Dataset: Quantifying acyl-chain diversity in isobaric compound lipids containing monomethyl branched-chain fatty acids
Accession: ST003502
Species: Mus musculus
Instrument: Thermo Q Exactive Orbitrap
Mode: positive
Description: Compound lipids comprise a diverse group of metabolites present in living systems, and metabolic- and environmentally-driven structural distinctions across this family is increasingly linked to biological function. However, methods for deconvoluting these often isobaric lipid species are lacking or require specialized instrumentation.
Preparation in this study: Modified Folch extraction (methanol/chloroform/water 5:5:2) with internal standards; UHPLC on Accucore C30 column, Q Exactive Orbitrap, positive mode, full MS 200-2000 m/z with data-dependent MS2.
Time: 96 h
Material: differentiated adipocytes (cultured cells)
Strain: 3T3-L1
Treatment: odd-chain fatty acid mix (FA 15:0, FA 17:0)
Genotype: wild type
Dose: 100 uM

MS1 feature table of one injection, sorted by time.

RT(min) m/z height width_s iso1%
27.84 949.8977 8.3e5 10 -
27.86 927.7777 1.0e6 9 67
27.86 881.7933 9.2e5 10 60
27.86 859.8107 4.5e5 12 66
27.91 938.8540 3.9e5 7 77
27.95 855.7771 3.0e6 10 67
27.95 563.5393 2.9e6 9 40
27.95 833.7953 2.1e6 10 65
27.95 591.5706 1.2e6 11 49
27.95 878.8514 1.2e6 14 60
27.95 920.9004 1.1e6 10 71
27.95 591.5346 7.5e5 10 46
27.95 901.7619 7.3e5 9 67
27.95 892.8687 5.9e5 9 69
27.97 885.7874 3.5e6 8 60
27.97 964.9258 1.9e6 9 68
27.97 936.8923 1.6e6 9 67
27.97 934.9162 8.2e5 8 68
27.97 607.5657 6.4e5 8 40
27.98 950.9103 2.3e6 9 69
27.98 549.5237 1.8e6 10 42
27.98 577.5203 1.2e6 10 49
27.98 923.8807 7.2e5 9 35
27.98 886.8366 7.1e5 8 67
27.98 910.8657 5.2e5 15 22
27.98 871.7518 4.2e5 10 71
27.98 1090.9939 3.5e5 23 88
28.00 972.8948 3.3e6 10 63
28.00 862.8220 3.2e6 7 58
28.00 605.5500 1.5e6 17 41
28.00 894.8458 8.3e5 15 63
28.00 867.7779 4.6e5 8 64
28.00 563.5047 3.8e5 10 -
28.01 795.7267 4.7e5 12 -
28.01 875.7888 4.0e5 12 -
28.01 807.7256 3.7e5 10 -
28.02 847.7587 4.8e5 7 -
28.04 579.5680 7.7e5 17 43
28.05 851.7886 1.3e6 10 53
28.05 821.7422 1.3e6 12 -
